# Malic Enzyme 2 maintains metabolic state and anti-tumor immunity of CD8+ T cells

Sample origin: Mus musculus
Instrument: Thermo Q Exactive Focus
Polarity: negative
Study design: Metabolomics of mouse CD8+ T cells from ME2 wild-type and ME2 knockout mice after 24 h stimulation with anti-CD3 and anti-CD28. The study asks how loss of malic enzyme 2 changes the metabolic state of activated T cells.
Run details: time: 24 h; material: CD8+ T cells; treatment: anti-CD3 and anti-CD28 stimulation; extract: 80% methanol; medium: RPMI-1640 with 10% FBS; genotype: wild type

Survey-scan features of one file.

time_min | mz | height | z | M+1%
15.08 | 748.948 | 6.4e5 | - | -
15.08 | 511.028 | 5.9e5 | - | -
15.08 | 582.826 | 5.0e5 | - | -
15.08 | 606.972 | 5.0e5 | - | -
15.10 | 961.551 | 2.0e6 | 2 | 154
15.10 | 305.034 | 1.8e6 | - | -
15.10 | 802.016 | 1.4e6 | - | -
15.10 | 769.025 | 1.2e6 | - | -
15.10 | 885.967 | 9.2e5 | - | -
15.10 | 526.926 | 7.5e5 | - | -
15.10 | 972.987 | 7.0e5 | - | -
15.10 | 729.977 | 5.9e5 | - | -
15.10 | 306.019 | 5.5e5 | - | -
15.12 | 833.487 | 1.6e6 | - | -
15.12 | 970.995 | 1.6e6 | - | -
15.12 | 955.990 | 1.6e6 | - | -
15.12 | 305.037 | 1.3e6 | - | -
15.12 | 422.994 | 8.6e5 | - | -
15.12 | 866.979 | 8.4e5 | - | -
15.12 | 669.003 | 7.5e5 | - | -
15.12 | 889.994 | 6.4e5 | - | -
15.14 | 867.521 | 8.5e5 | - | -
15.14 | 628.479 | 7.7e5 | - | -
15.14 | 966.961 | 6.6e5 | - | -
15.14 | 703.474 | 6.6e5 | - | -
15.14 | 106.784 | 5.5e5 | - | -
15.16 | 768.524 | 2.4e6 | - | -
15.16 | 944.511 | 1.8e6 | - | -
15.16 | 73.000 | 1.4e6 | - | -
15.16 | 925.021 | 1.2e6 | - | -
15.16 | 915.490 | 1.1e6 | - | -
15.16 | 141.061 | 1.0e6 | - | -
15.16 | 96.757 | 7.9e5 | - | -
15.16 | 715.982 | 7.3e5 | - | -
15.16 | 909.023 | 6.1e5 | - | -
15.16 | 842.974 | 6.1e5 | - | -
15.16 | 630.911 | 6.0e5 | - | -
15.18 | 813.996 | 1.9e6 | - | -
15.18 | 751.483 | 1.6e6 | - | -
15.18 | 879.502 | 1.4e6 | - | -
15.18 | 797.545 | 1.4e6 | - | -
15.18 | 927.972 | 1.4e6 | - | -
15.18 | 913.040 | 1.3e6 | - | -
15.18 | 949.022 | 1.3e6 | - | -
15.18 | 938.974 | 8.5e5 | - | -
15.18 | 907.980 | 8.5e5 | - | -
15.18 | 932.486 | 8.3e5 | - | -
15.18 | 645.978 | 8.1e5 | - | -
15.18 | 652.894 | 6.5e5 | - | -
15.18 | 281.249 | 5.4e5 | - | -
15.18 | 855.499 | 5.1e5 | - | -
15.18 | 761.516 | 4.8e5 | - | -
15.19 | 387.011 | 2.1e6 | - | -
15.19 | 657.499 | 1.7e6 | - | -
15.19 | 772.994 | 1.6e6 | - | -
15.19 | 792.485 | 1.4e6 | - | -
15.19 | 920.505 | 1.2e6 | - | -
15.19 | 827.020 | 5.9e5 | - | -
15.19 | 756.543 | 5.9e5 | - | -
15.21 | 493.995 | 2.4e6 | 1 | 33
15.21 | 879.548 | 2.3e6 | - | -
15.21 | 731.993 | 1.6e6 | 2 | 72
15.21 | 73.030 | 1.1e6 | - | -
15.21 | 961.003 | 1.0e6 | - | -
15.21 | 703.514 | 9.2e5 | - | -
15.21 | 340.990 | 9.2e5 | - | -
15.21 | 223.013 | 8.9e5 | - | -
15.21 | 800.051 | 8.4e5 | - | -
15.21 | 744.515 | 7.9e5 | - | -
15.21 | 387.005 | 7.1e5 | - | -
15.21 | 751.004 | 6.9e5 | - | -
15.21 | 967.969 | 6.5e5 | - | -
15.21 | 127.997 | 5.6e5 | - | -
15.21 | 755.955 | 4.3e5 | - | -
15.23 | 374.015 | 1.9e6 | - | -
15.23 | 881.051 | 1.8e6 | - | -
15.23 | 632.992 | 9.6e5 | - | -
15.23 | 954.042 | 8.7e5 | - | -
15.23 | 789.991 | 6.8e5 | - | -
15.23 | 523.002 | 6.7e5 | - | -
15.23 | 647.973 | 5.1e5 | - | -
15.23 | 682.973 | 4.8e5 | - | -
15.25 | 873.987 | 2.2e6 | - | -
15.25 | 510.026 | 2.2e6 | - | -
15.25 | 826.017 | 2.0e6 | - | -
15.25 | 673.993 | 1.4e6 | - | -
15.25 | 710.482 | 1.4e6 | - | -
15.25 | 908.021 | 1.3e6 | 2 | 67
15.25 | 388.023 | 9.2e5 | - | -
15.25 | 871.993 | 6.5e5 | - | -
15.25 | 915.991 | 5.9e5 | - | -
15.25 | 643.985 | 4.9e5 | - | -
15.25 | 533.990 | 4.8e5 | - | -
15.27 | 947.034 | 1.6e6 | - | -
15.27 | 945.012 | 1.2e6 | - | -
15.27 | 673.029 | 1.1e6 | - | -
15.27 | 921.051 | 1.1e6 | - | -
15.27 | 884.521 | 9.8e5 | - | -
15.27 | 895.999 | 8.9e5 | 2 | 65
15.27 | 956.491 | 8.5e5 | - | -
